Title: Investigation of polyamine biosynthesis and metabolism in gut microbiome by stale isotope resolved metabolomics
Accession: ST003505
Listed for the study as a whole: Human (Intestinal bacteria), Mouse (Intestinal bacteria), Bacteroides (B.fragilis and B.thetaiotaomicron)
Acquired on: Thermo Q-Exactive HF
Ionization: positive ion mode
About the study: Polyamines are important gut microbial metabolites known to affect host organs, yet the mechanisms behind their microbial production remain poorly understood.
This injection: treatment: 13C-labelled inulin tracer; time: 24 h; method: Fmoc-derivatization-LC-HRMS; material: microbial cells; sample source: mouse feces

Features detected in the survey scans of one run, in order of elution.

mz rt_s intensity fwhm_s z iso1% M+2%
131.1567 1053 5.3e5 2 - - -
102.1280 1053 2.3e6 3 - - -
159.9689 1053 1.2e6 50 - - -
131.1647 1053 5.8e5 15 - - -
89.0601 1054 3.5e6 4 - - -
130.1995 1054 5.0e5 3 - - -
136.0214 1054 1.8e6 8 - - -
115.1118 1054 1.1e6 11 - - -
79.0548 1055 1.9e6 3 - - -
91.0394 1055 1.8e6 4 - - -
139.1115 1055 1.4e6 2 - - -
88.1125 1055 1.2e6 7 - - -
102.0133 1056 7.3e5 4 - - -
183.0802 1056 5.5e5 208 - - -
81.0704 1057 2.3e6 3 - - -
130.0080 1057 1.3e6 2 - - -
121.1012 1057 7.8e5 44 1 16 -
79.0548 1057 1.8e6 2 - - -
106.9922 1057 9.1e5 22 - - -
250.9721 1058 9.0e5 55 - - -
87.0445 1058 6.5e5 73 - - -
130.9662 1058 1.9e6 9 - - -
148.9768 1058 8.5e5 4 - - -
114.0915 1059 2.5e6 7 - - -
81.0704 1059 2.2e6 2 - - -
101.0964 1059 1.6e6 7 - - -
97.1015 1059 6.9e5 44 - - -
99.0141 1059 5.1e5 21 - - -
130.1544 1060 1.2e6 5 - - -
102.0133 1060 8.0e5 10 - - -
102.1280 1060 2.0e6 2 - - -
85.0653 1060 9.5e5 14 - - -
135.1166 1061 1.4e6 68 - - -
139.1116 1061 1.4e6 8 - - -
149.0447 1061 5.5e5 3 - - -
113.0962 1061 5.6e5 86 - - -
130.1227 1061 5.3e5 34 - - -
130.1543 1062 1.3e6 4 - - -
182.9850 1062 5.1e5 39 - - -
102.1280 1062 2.0e6 2 - - -
101.0964 1062 1.5e6 3 - - -
148.9768 1062 9.1e5 3 - - -
149.0447 1063 5.6e5 8 - - -
136.0214 1063 1.7e6 8 - - -
115.1119 1063 1.1e6 17 1 11 -
121.1012 1063 8.6e5 11 1 11 -
81.0704 1063 2.4e6 16 - - -
91.0394 1063 1.9e6 11 - - -
101.0964 1063 1.6e6 4 - - -
130.0080 1064 1.4e6 8 - - -
130.1541 1064 1.3e6 9 - - -
131.1560 1064 5.4e5 7 - - -
83.0860 1065 8.2e5 26 1 9 -
137.1322 1065 9.9e5 77 - - -
176.9717 1065 6.7e5 92 - - -
130.9662 1066 1.9e6 7 - - -
131.9740 1066 1.1e6 52 - - -
148.9768 1066 9.5e5 5 - - -
79.0548 1066 1.6e6 3 - - -
130.0080 1067 1.4e6 2 - - -
139.1116 1067 1.4e6 3 - - -
158.9611 1068 3.1e6 102 - - -
136.0214 1068 1.8e6 3 - - -
141.9584 1069 2.9e6 5 - - -
114.0915 1069 2.7e6 12 - - -
87.0445 1069 6.0e5 9 - - -
88.1125 1070 1.1e6 16 - - -
87.0809 1070 8.1e5 7 - - -
148.9768 1070 8.8e5 4 - - -
102.0133 1070 8.0e5 5 - - -
102.0916 1070 6.7e5 5 - - -
139.1116 1071 1.4e6 4 - - -
79.0549 1071 1.6e6 2 - - -
85.0653 1071 9.1e5 8 - - -
131.1566 1071 5.1e5 3 - - -
136.0214 1071 1.8e6 1 - - -
101.0964 1071 1.6e6 4 - - -
149.0447 1071 5.2e5 2 - - -
149.0447 1073 5.0e5 1 - - -
79.0548 1073 1.9e6 4 - - -
80.0500 1073 1.0e6 7 - - -
83.0860 1073 6.9e5 6 - - -
91.0394 1073 1.8e6 4 - - -
130.9662 1074 2.1e6 7 - - -
130.1541 1074 1.0e6 7 - - -
128.9508 1074 3.4e6 83 - - -
136.0214 1074 1.8e6 2 - - -
87.0809 1074 8.2e5 6 - - -
116.0528 1075 1.6e6 10 - - -
121.1013 1075 7.5e5 4 - - -
120.0237 1075 1.4e6 7 - - -
130.9663 1076 2.0e6 12 - - -
102.0133 1076 7.0e5 7 - - -
130.1227 1076 5.3e5 9 - - -
102.1280 1076 1.8e6 2 - - -
136.0214 1076 1.8e6 9 - - -
148.9768 1076 9.1e5 7 - - -
149.0447 1076 5.5e5 2 - - -
130.1545 1077 1.0e6 9 - - -
91.0394 1077 1.8e6 3 - - -
101.0964 1077 1.7e6 3 - - -
135.1166 1077 1.2e6 4 - - -
83.0860 1077 8.0e5 6 - - -
87.0445 1077 5.8e5 4 - - -
150.0265 1078 1.0e6 5 - - -
149.0447 1078 6.0e5 2 - - -
101.0964 1078 1.6e6 4 - - -
79.0548 1079 1.9e6 5 - - -
130.0080 1079 1.2e6 3 - - -
106.9922 1079 9.0e5 15 - - -
149.0447 1080 5.8e5 4 - - -
139.1116 1080 1.4e6 5 - - -
102.0916 1080 7.3e5 24 - - -
99.5125 1080 5.2e5 2 - - -
91.0394 1081 1.7e6 3 - - -
130.1541 1081 1.0e6 20 - - -
148.9768 1081 8.8e5 3 - - -
87.0445 1081 5.8e5 3 - - -
120.0237 1083 1.4e6 8 1 14 -
85.0653 1084 9.2e5 17 - - -
130.1225 1084 5.6e5 5 - - -
79.0548 1084 1.9e6 9 - - -
101.0964 1084 1.7e6 10 - - -
116.0527 1084 1.6e6 29 - - -
130.0080 1084 1.2e6 1 1 6 -
83.0860 1084 7.4e5 3 - - -
148.9768 1085 8.7e5 4 - - -
136.0214 1085 1.7e6 1 - - -
130.9662 1087 1.8e6 3 1 4 -
120.0237 1087 1.5e6 5 - - -
130.1549 1087 9.5e5 11 - - -
148.9768 1087 8.9e5 4 - - -
141.9584 1087 1.8e6 4 - - -
150.0265 1087 9.2e5 8 - - -
225.0601 1088 7.6e5 173 1 4 -
136.0214 1088 1.8e6 4 - - -
80.0500 1088 1.0e6 17 - - -
137.0595 1088 6.6e5 100 - - -
123.1169 1089 5.1e5 209 1 7 -
129.1274 1089 8.8e5 49 1 10 -
83.0860 1089 7.5e5 4 - - -
149.0447 1089 6.1e5 6 - - -
130.0080 1089 1.3e6 5 - - -
135.1166 1090 1.4e6 12 - - -
137.1323 1090 1.0e6 42 - - -
102.1280 1090 1.8e6 2 - - -
87.0445 1090 6.0e5 8 - - -
91.0394 1091 1.8e6 3 - - -
87.0809 1091 8.9e5 7 - - -
139.1116 1091 1.4e6 10 - - -
130.1226 1091 5.4e5 4 - - -
81.0704 1092 2.2e6 2 - - -
136.0214 1092 1.8e6 4 - - -
120.0237 1092 1.5e6 5 - - -
80.0500 1092 1.1e6 5 - - -
130.1548 1092 9.3e5 2 - - -
130.9663 1092 1.6e6 3 - - -
106.9922 1092 8.0e5 4 - - -
271.2627 1093 5.9e5 201 - - -
149.0447 1094 6.1e5 4 - - -
135.1167 1094 1.2e6 4 - - -
91.0394 1094 1.7e6 2 1 5 -
111.1170 1094 6.4e5 131 - - -
137.0596 1094 5.9e5 9 - - -
98.5124 1095 3.0e6 3 - - -
136.0214 1095 1.8e6 4 - - -
141.9585 1095 1.4e6 4 1 4 5
88.1125 1095 8.6e5 8 - - -
79.0548 1095 1.9e6 5 - - -
97.0651 1095 5.0e5 117 - - -
148.9768 1096 7.6e5 3 - - -
102.0133 1096 7.1e5 48 - - -
102.1280 1096 1.6e6 2 - - -
91.0394 1096 1.9e6 2 - - -
106.9922 1096 7.7e5 7 - - -
113.0962 1096 5.7e5 46 - - -
98.5124 1098 2.8e6 9 - - -
136.0214 1098 1.7e6 4 - - -
130.0080 1098 1.3e6 9 - - -
85.0653 1098 1.0e6 8 1 7 -
130.1544 1098 8.9e5 7 - - -
148.9768 1098 6.9e5 4 - - -
91.0394 1099 1.8e6 3 - - -
130.9663 1099 1.6e6 3 - - -
149.0447 1099 5.7e5 3 - - -
102.1280 1099 1.6e6 13 - - -
141.9585 1099 1.3e6 2 1 4 -
130.1541 1099 8.6e5 10 - - -
79.0548 1099 1.9e6 2 - - -
101.0964 1099 1.6e6 4 - - -
139.1116 1099 1.4e6 4 - - -
83.0860 1099 7.5e5 11 - - -
87.0809 1100 8.3e5 5 - - -
130.0080 1101 1.2e6 3 - - -
106.9922 1101 8.0e5 3 - - -
149.0447 1101 5.6e5 1 - - -
141.9584 1101 1.3e6 4 - - -
102.0916 1101 6.4e5 9 - - -
87.0445 1101 5.9e5 10 - - -
120.0237 1102 1.2e6 6 - - -
127.1118 1102 7.5e5 31 1 12 -
115.1119 1103 1.2e6 44 - - -
148.9768 1103 6.7e5 3 - - -
80.0500 1103 1.0e6 9 - - -
149.0447 1103 5.4e5 2 - - -
113.9638 1104 3.1e6 13 - - -
87.0445 1104 5.8e5 2 - - -
130.9662 1105 1.4e6 4 - - -
120.0236 1105 1.3e6 2 - - -
143.0394 1105 7.7e5 26 - - -
87.0445 1106 5.3e5 2 - - -
120.0236 1106 1.4e6 2 - - -
79.0548 1106 1.9e6 8 - - -
148.9768 1106 7.0e5 10 - - -
91.0394 1107 1.9e6 17 - - -
149.0447 1107 5.7e5 3 - - -
139.1115 1107 1.4e6 9 - - -
88.0761 1107 5.4e5 41 - - -
120.0236 1108 1.2e6 2 1 17 -
88.1125 1108 8.6e5 9 - - -
101.0964 1109 1.8e6 11 - - -
137.0595 1109 6.5e5 28 - - -
98.5124 1109 1.9e6 20 - - -
130.0080 1109 1.3e6 6 - - -
87.0809 1109 8.8e5 12 - - -
130.1542 1109 8.1e5 11 - - -
143.1428 1110 9.3e5 211 - - -
102.0916 1110 6.3e5 7 - - -
87.0445 1110 6.2e5 23 - - -
88.0761 1110 5.0e5 16 - - -
139.1116 1111 1.4e6 3 - - -
149.0447 1111 6.0e5 3 - - -
130.1227 1111 5.2e5 21 - - -
129.1274 1111 9.6e5 17 - - -
130.9662 1111 1.6e6 11 1 4 -
130.0080 1111 1.3e6 6 - - -
79.0548 1112 2.0e6 8 - - -
85.0653 1112 9.0e5 2 - - -
83.0860 1112 7.9e5 13 - - -
130.1544 1112 7.5e5 12 - - -
136.0214 1113 1.8e6 22 - - -
102.0916 1113 6.2e5 4 - - -
149.0447 1113 5.8e5 2 1 4 -
87.0809 1114 8.3e5 5 - - -
88.1125 1114 8.8e5 7 - - -
121.1012 1115 8.5e5 36 - - -
149.0447 1115 5.4e5 3 - - -
148.9767 1115 5.7e5 1 - - -
139.1115 1115 1.4e6 6 - - -
80.0500 1115 1.0e6 14 - - -
130.0080 1117 1.1e6 1 - - -
83.0860 1117 6.9e5 3 - - -
91.0394 1118 1.9e6 3 - - -
137.1323 1118 1.1e6 7 - - -
130.1541 1118 7.4e5 6 - - -
95.0859 1119 6.1e5 53 - - -
130.0080 1119 1.2e6 4 - - -
87.0809 1119 8.8e5 2 - - -
91.0394 1120 1.9e6 2 - - -
150.0265 1120 9.9e5 55 - - -
121.1012 1120 9.1e5 6 - - -
97.1015 1120 6.5e5 2 - - -
113.9638 1120 2.0e6 4 - - -
139.1115 1120 1.4e6 4 - - -
115.1118 1120 1.2e6 4 - - -
137.1323 1120 1.0e6 12 - - -
116.0527 1120 1.7e6 17 - - -
101.0963 1121 1.7e6 2 - - -
130.9662 1121 1.3e6 9 - - -
120.0236 1121 1.3e6 7 1 16 -
88.1125 1121 7.9e5 1 - - -
149.9773 1121 6.8e5 15 - - -
148.9768 1121 5.4e5 3 - - -
83.0860 1122 8.3e5 8 - - -
106.9922 1122 7.8e5 15 - - -
130.0080 1122 1.2e6 3 1 5 -
108.0527 1122 1.1e6 30 - - -
136.0214 1124 1.8e6 3 - - -
120.0236 1124 1.3e6 3 - - -
88.1125 1124 8.0e5 8 - - -
148.9768 1124 6.1e5 5 - - -
101.0964 1125 1.6e6 5 - - -
80.0500 1125 1.1e6 28 - - -
130.1541 1125 7.9e5 9 - - -
120.0236 1126 1.5e6 9 - - -
130.0080 1126 1.2e6 5 - - -
79.0548 1127 1.9e6 12 - - -
149.0447 1127 6.1e5 9 - - -
130.9662 1127 1.1e6 1 1 3 -
87.0809 1127 8.8e5 13 - - -
298.0811 1127 8.6e5 170 - - -
139.1115 1128 1.4e6 7 - - -
141.9584 1128 6.5e5 38 - - -
148.9768 1128 5.9e5 7 - - -
149.9777 1128 5.2e5 2 - - -
130.1540 1129 7.4e5 6 - - -
91.0393 1130 1.8e6 1 - - -
130.1226 1130 5.1e5 7 - - -
130.9662 1130 1.2e6 3 - - -
116.0527 1131 1.6e6 6 - - -
149.0447 1131 6.3e5 3 1 5 8
87.0445 1131 6.0e5 7 1 10 -
91.0394 1132 2.0e6 7 1 6 -
101.0964 1132 1.7e6 13 - - -
139.1115 1132 1.4e6 4 - - -
130.1543 1132 8.0e5 8 - - -
149.0447 1132 5.2e5 2 - - -
153.1272 1133 3.1e6 165 - - -
79.0548 1133 2.0e6 12 - - -
135.1166 1133 1.5e6 83 - - -
372.1004 1133 9.4e5 196 - - -
118.0863 1133 5.6e5 55 - - -
121.1012 1133 9.0e5 17 - - -
81.0704 1134 2.5e6 17 - - -
130.9662 1134 1.0e6 2 1 5 -
113.9638 1134 1.6e6 3 - - -
127.1118 1134 7.6e5 71 1 11 -
130.1544 1134 6.7e5 5 - - -
130.1226 1134 5.2e5 6 - - -
95.0859 1135 6.9e5 39 - - -
114.0915 1135 2.7e6 128 - - -
137.1323 1135 1.0e6 13 - - -
139.1115 1135 1.4e6 4 - - -
130.9662 1136 1.1e6 3 - - -
130.1542 1136 7.1e5 5 - - -
149.0447 1136 5.6e5 3 - - -
88.0761 1136 5.5e5 20 - - -
87.0809 1136 8.2e5 4 - - -
106.9921 1137 6.8e5 4 - - -
88.1125 1138 7.9e5 34 - - -
139.1115 1138 1.5e6 5 - - -
149.0447 1138 5.6e5 2 - - -
120.0236 1139 1.2e6 7 - - -
225.0425 1139 6.5e5 175 - - -
87.0809 1139 8.1e5 5 - - -
130.9662 1140 1.1e6 3 - - -
148.9768 1140 5.6e5 9 - - -
136.0214 1141 1.9e6 9 - - -
299.0785 1141 6.3e5 165 - - -
130.1542 1141 7.9e5 7 - - -
116.0527 1142 1.7e6 38 1 4 -
130.1544 1142 6.9e5 7 - - -
87.0445 1142 6.4e5 8 - - -
130.9662 1142 1.1e6 3 1 3 -
109.1013 1142 6.0e5 34 - - -
79.0548 1142 2.0e6 6 - - -
87.0809 1142 9.0e5 1 - - -
130.0080 1143 1.2e6 9 - - -
83.0860 1143 8.1e5 27 - - -
101.0964 1143 1.8e6 10 - - -
85.0653 1143 1.0e6 18 - - -
121.1012 1143 9.3e5 8 - - -
101.0965 1144 1.7e6 2 - - -
102.1280 1144 1.5e6 3 - - -
281.0506 1145 1.2e6 203 - - -
137.0595 1145 6.3e5 12 - - -
91.0394 1145 1.9e6 7 - - -
139.1115 1145 1.4e6 5 - - -
108.0527 1145 1.1e6 18 - - -
79.0548 1145 2.0e6 3 - - -
136.0214 1145 1.6e6 3 - - -
102.1280 1145 1.4e6 2 - - -
300.0602 1145 8.5e5 191 1 8 -
98.5124 1146 1.1e6 11 - - -
130.9662 1146 1.0e6 5 - - -
102.0916 1146 6.8e5 60 - - -
113.0962 1146 5.8e5 35 - - -
371.1006 1147 3.4e6 195 - - -
150.0265 1147 8.9e5 4 - - -
149.0447 1147 5.9e5 7 - - -
91.0394 1147 1.9e6 5 - - -
115.1118 1147 1.3e6 48 - - -
130.0080 1147 1.2e6 3 - - -
121.1013 1147 8.9e5 1 - - -
85.0653 1148 9.9e5 20 - - -
87.0809 1148 8.9e5 11 - - -
139.1116 1148 1.4e6 4 - - -
130.1549 1148 7.9e5 4 - - -
79.0548 1149 2.0e6 3 - - -
121.1012 1149 1.0e6 19 - - -
129.1274 1149 9.4e5 3 - - -
87.0445 1149 6.5e5 14 - - -
149.0447 1149 6.6e5 3 - - -
355.0692 1149 6.4e5 198 - - -
130.1541 1150 7.0e5 8 - - -
102.1280 1150 1.6e6 4 - - -
130.9662 1150 1.1e6 3 1 3 -
130.1541 1150 8.2e5 6 - - -
148.9768 1150 5.0e5 7 - - -
106.9922 1151 7.2e5 14 - - -
102.1280 1151 1.6e6 2 - - -
120.0237 1152 1.4e6 8 - - -
130.1225 1152 5.1e5 3 - - -
130.1548 1153 6.5e5 3 - - -
181.0645 1153 6.3e5 196 - - -
149.0447 1153 6.0e5 3 - - -
109.1014 1153 5.7e5 5 - - -
130.1227 1154 5.6e5 4 - - -
101.0964 1154 1.7e6 8 - - -
79.0548 1155 2.1e6 7 - - -
